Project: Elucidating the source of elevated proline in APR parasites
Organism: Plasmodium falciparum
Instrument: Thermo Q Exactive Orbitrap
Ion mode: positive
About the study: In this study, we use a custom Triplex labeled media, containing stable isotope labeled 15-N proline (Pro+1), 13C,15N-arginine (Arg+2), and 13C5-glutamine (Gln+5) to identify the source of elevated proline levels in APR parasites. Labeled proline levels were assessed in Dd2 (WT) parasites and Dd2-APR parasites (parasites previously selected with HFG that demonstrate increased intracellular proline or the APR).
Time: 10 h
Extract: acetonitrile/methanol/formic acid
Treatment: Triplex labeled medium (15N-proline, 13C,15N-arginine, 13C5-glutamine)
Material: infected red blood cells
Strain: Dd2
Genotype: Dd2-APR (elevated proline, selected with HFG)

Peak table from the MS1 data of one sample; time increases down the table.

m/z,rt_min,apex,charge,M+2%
737.557,7.17,1.7e5,-,-
739.574,7.17,8.5e5,-,-
78.174,7.17,5.1e5,-,-
80.616,7.18,1.1e6,-,-
158.985,7.18,5.0e5,-,-
556.861,7.18,1.8e5,-,-
701.561,7.18,5.4e5,-,-
85.649,7.18,2.3e5,-,-
216.923,7.19,1.2e6,-,-
726.060,7.19,8.8e5,-,-
218.920,7.19,4.8e5,-,-
794.549,7.19,2.8e5,-,-
199.991,7.19,5.0e5,-,-
80.728,7.19,5.0e5,-,-
413.267,7.19,2.5e5,-,-
237.076,7.19,2.5e5,-,-
80.616,7.19,1.2e6,-,-
80.615,7.19,3.6e5,-,-
431.146,7.19,3.1e5,-,-
666.484,7.19,2.7e5,-,-
228.621,7.19,1.9e5,-,-
793.546,7.20,6.6e5,-,-
80.948,7.20,4.2e5,-,-
430.675,7.20,3.1e5,3,-
703.367,7.20,2.7e5,-,-
269.079,7.20,2.5e5,-,-
488.873,7.20,2.2e5,-,-
624.848,7.20,2.1e5,-,-
185.115,7.20,1.3e6,-,-
70.540,7.20,9.6e5,-,-
78.095,7.20,7.7e5,-,-
737.360,7.20,5.2e5,2,-
352.898,7.20,4.5e5,-,-
771.354,7.20,4.4e5,-,-
420.886,7.20,3.7e5,-,-
772.857,7.20,3.7e5,-,-
107.727,7.20,3.3e5,-,-
70.539,7.20,2.7e5,-,-
296.944,7.20,2.7e5,-,-
85.649,7.20,2.6e5,-,-
78.093,7.20,2.3e5,-,-
430.686,7.21,3.5e5,-,-
269.126,7.21,2.2e5,-,-
90.730,7.21,2.9e5,-,-
225.300,7.21,2.2e5,-,-
760.054,7.21,1.7e5,-,-
220.168,7.22,2.4e5,-,-
250.051,7.22,1.7e5,-,-
500.906,7.22,1.2e6,-,-
724.546,7.22,1.0e6,-,-
218.152,7.22,6.7e5,-,-
668.871,7.22,4.1e5,-,-
702.563,7.22,2.9e5,-,-
160.969,7.23,1.0e6,-,-
90.968,7.23,7.7e5,-,-
295.943,7.23,7.6e5,-,-
159.018,7.23,1.0e6,-,-
91.000,7.23,8.3e5,-,-
158.957,7.23,7.6e5,-,-
90.974,7.23,6.2e5,-,-
226.930,7.23,3.2e5,-,-
226.977,7.23,3.0e5,-,-
228.622,7.23,1.9e5,-,-
277.099,7.23,1.7e5,-,-
158.986,7.23,8.5e5,-,-
90.986,7.23,7.4e5,-,-
226.925,7.23,3.1e5,-,-
718.550,7.24,1.8e5,1,-
668.871,7.24,4.1e5,-,-
90.980,7.25,4.4e5,-,-
158.987,7.25,6.6e5,-,-
363.112,7.25,2.6e5,-,-
719.052,7.25,2.5e5,-,-
430.823,7.25,2.0e5,-,-
158.957,7.26,6.9e5,-,-
90.986,7.26,6.0e5,-,-
90.967,7.26,4.5e5,-,-
90.985,7.27,4.8e5,-,-
689.561,7.27,6.8e5,1,-
713.549,7.27,2.9e5,-,-
779.530,7.27,2.1e5,1,-
226.927,7.27,1.7e5,-,-
158.944,7.27,6.4e5,-,-
226.859,7.28,1.1e6,-,-
77.038,7.28,2.0e5,-,-
158.958,7.28,4.8e5,-,-
176.975,7.28,2.2e5,-,-
362.744,7.28,2.0e5,-,-
226.913,7.29,1.1e6,-,-
227.045,7.29,7.4e5,-,-
158.942,7.29,4.8e5,1,-
765.514,7.29,4.0e5,-,-
362.951,7.29,1.9e5,-,-
440.870,7.29,2.0e5,-,-
160.023,7.29,2.0e5,-,-
90.999,7.30,5.6e5,-,-
675.545,7.30,8.5e5,1,-
572.334,7.30,2.7e5,-,-
159.018,7.31,3.9e5,-,-
304.895,7.31,2.6e5,-,-
226.989,7.32,1.1e6,-,-
90.986,7.32,4.4e5,-,-
90.969,7.32,2.6e5,-,-
430.884,7.32,2.0e5,-,-
683.511,7.32,1.8e5,-,-
766.517,7.32,1.8e5,-,-
126.137,7.32,2.3e5,-,-
158.958,7.33,3.3e5,-,-
90.974,7.33,2.3e5,-,-
158.959,7.33,2.0e5,-,-
226.992,7.34,5.1e5,-,-
158.987,7.34,2.4e5,-,-
150.078,7.34,4.6e5,-,-
261.132,7.36,1.8e5,-,-
162.050,7.36,9.9e5,1,-
298.026,7.36,4.7e5,-,-
226.991,7.36,3.3e5,-,-
442.051,7.37,3.2e5,-,-
72.081,7.37,2.7e5,-,-
118.087,7.38,7.3e5,-,-
510.039,7.38,3.8e5,1,-
238.088,7.38,2.4e5,-,-
169.094,7.38,1.7e5,-,-
157.098,7.38,2.7e5,-,-
578.026,7.38,1.9e5,-,-
77.038,7.39,2.3e5,1,-
232.130,7.39,2.8e5,-,-
132.102,7.40,3.8e5,1,-
118.065,7.40,9.0e5,-,-
304.895,7.40,4.2e5,1,-
165.114,7.42,2.7e5,-,-
146.981,7.43,3.8e5,-,-
118.065,7.44,9.2e5,-,-
542.338,7.44,1.8e5,1,-
322.887,7.44,9.0e5,-,-
104.107,7.44,7.1e5,1,-
390.875,7.44,3.6e5,-,-
458.863,7.44,3.2e5,-,-
526.850,7.44,3.0e5,-,-
90.978,7.44,2.2e5,-,-
594.838,7.44,2.0e5,-,-
564.320,7.44,1.8e5,1,32
436.881,7.44,1.7e5,-,-
254.900,7.45,1.2e6,-,-
300.905,7.45,4.0e5,-,-
178.144,7.45,3.9e5,-,-
598.347,7.45,3.2e5,1,-
118.123,7.45,2.6e5,-,-
186.912,7.45,1.7e5,-,-
232.918,7.45,1.3e6,-,-
530.359,7.45,5.1e5,1,-
172.095,7.45,4.0e5,1,-
306.871,7.46,5.5e5,-,-
374.859,7.46,4.2e5,-,-
250.178,7.46,3.0e5,1,-
442.847,7.46,2.5e5,-,-
124.938,7.46,6.4e5,-,-
426.831,7.46,2.9e5,-,-
352.877,7.46,1.9e5,-,-
284.889,7.46,1.2e6,-,-
404.849,7.47,5.9e5,-,-
508.378,7.47,5.4e5,1,-
371.037,7.47,2.7e5,1,-
524.808,7.47,2.2e5,-,-
385.147,7.47,2.2e5,-,-
382.867,7.47,1.4e6,-,-
502.826,7.47,5.2e5,-,-
244.897,7.47,4.2e5,-,-
137.046,7.47,4.1e5,-,-
622.785,7.47,2.5e5,-,-
106.086,7.47,2.4e5,-,-
118.066,7.48,9.7e5,-,-
150.113,7.48,5.5e5,1,-
349.055,7.48,2.8e5,1,-
398.841,7.49,7.2e5,-,-
518.800,7.49,2.7e5,-,-
420.823,7.49,2.6e5,-,-
278.881,7.49,1.2e6,-,-
86.060,7.49,7.5e5,-,-
300.863,7.49,5.9e5,-,-
260.871,7.49,3.4e5,-,-
322.845,7.49,2.4e5,-,-
534.774,7.49,1.9e5,-,-
248.892,7.50,4.0e5,-,-
242.926,7.50,3.3e5,-,-
77.038,7.50,2.5e5,-,-
414.815,7.50,4.8e5,-,-
182.903,7.50,2.9e5,-,-
234.957,7.50,2.6e5,-,-
436.797,7.50,2.0e5,-,-
87.044,7.51,1.0e6,-,-
316.837,7.51,6.3e5,-,-
159.970,7.51,3.3e5,-,-
106.951,7.51,2.8e5,-,-
338.819,7.51,2.4e5,-,-
113.964,7.51,2.1e5,-,-
294.855,7.51,1.1e6,-,-
566.279,7.51,3.1e5,-,-
332.853,7.51,1.7e5,-,-
546.334,7.51,4.4e5,1,-
